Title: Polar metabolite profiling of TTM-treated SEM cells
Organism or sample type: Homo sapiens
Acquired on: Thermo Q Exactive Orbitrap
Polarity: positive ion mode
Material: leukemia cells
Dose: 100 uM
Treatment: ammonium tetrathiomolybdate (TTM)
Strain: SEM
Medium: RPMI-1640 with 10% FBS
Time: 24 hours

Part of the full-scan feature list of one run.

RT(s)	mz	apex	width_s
92	429.290	4.8e5	16
92	786.678	4.1e5	24
92	443.306	3.6e5	15
92	78.286	3.5e5	24
92	87.734	3.4e5	35
92	554.289	3.1e5	24
92	87.621	3.1e5	29
92	415.275	3.1e5	11
92	358.369	3.0e5	31
92	334.311	2.8e5	13
92	760.222	2.5e5	14
92	729.563	2.5e5	43
92	179.107	2.5e5	24
92	532.305	2.3e5	24
92	275.113	2.2e5	15
92	79.840	2.2e5	12
93	316.127	8.3e5	16
93	689.560	7.3e5	22
93	754.538	5.4e5	20
93	470.070	5.1e5	15
93	733.621	3.1e5	30
93	415.212	3.0e5	25
93	700.528	2.9e5	22
93	572.336	2.8e5	20
93	550.352	2.6e5	25
93	676.455	2.6e5	15
93	353.233	2.2e5	13
94	411.286	5.0e5	16
94	343.155	4.9e5	25
94	286.202	4.0e5	18
94	445.384	3.6e5	31
94	432.239	2.0e5	10
96	530.290	8.3e5	28
96	352.161	7.7e5	13
96	428.386	4.8e5	24
96	78.173	4.1e5	36
96	446.994	3.2e5	13
96	717.593	3.0e5	36
96	480.310	2.9e5	21
96	463.365	2.8e5	17
96	733.594	2.5e5	11
96	159.150	2.2e5	48
96	90.178	1.9e5	7
97	118.065	8.3e5	29
97	728.560	6.9e5	33
97	373.176	6.8e5	28
97	780.590	6.0e5	32
97	502.294	5.7e5	23
97	329.006	5.0e5	24
97	123.081	3.4e5	32
97	749.621	2.8e5	35
97	810.682	2.6e5	40
97	155.107	2.4e5	58
97	707.597	2.2e5	31
97	883.609	2.0e5	7
97	423.325	1.6e5	9
98	755.579	7.3e5	44
98	195.102	6.6e5	17
98	356.244	5.5e5	18
98	525.376	5.3e5	23
98	105.034	4.4e5	21
98	253.144	4.3e5	17
98	811.670	4.2e5	30
98	153.091	3.6e5	25
98	393.188	3.2e5	10
98	776.612	3.0e5	32
98	384.296	3.0e5	23
98	293.197	2.9e5	26
98	249.149	1.8e5	26
99	205.159	6.4e5	15
99	502.042	5.0e5	24
99	388.213	4.1e5	22
99	369.239	3.9e5	18
99	125.096	3.1e5	23
99	313.144	2.8e5	90
99	181.086	2.6e5	20
99	255.160	2.3e5	25
99	193.134	2.2e5	134
99	326.254	2.1e5	28
99	318.192	1.9e5	18
99	367.133	1.8e5	15
100	327.228	3.4e5	18
100	284.186	2.6e5	11
100	260.165	2.2e5	20
100	354.286	1.6e5	8
101	309.228	9.1e5	38
101	846.669	7.2e5	45
101	239.128	5.9e5	20
101	380.192	3.8e5	14
101	314.233	3.6e5	20
101	281.140	3.4e5	32
101	760.659	3.3e5	6
101	191.165	3.3e5	39
101	316.212	2.8e5	22
101	279.181	2.3e5	23
101	708.513	2.3e5	12
102	267.160	6.6e5	20
102	649.634	5.4e5	38
102	181.123	4.3e5	30
102	209.154	3.0e5	43
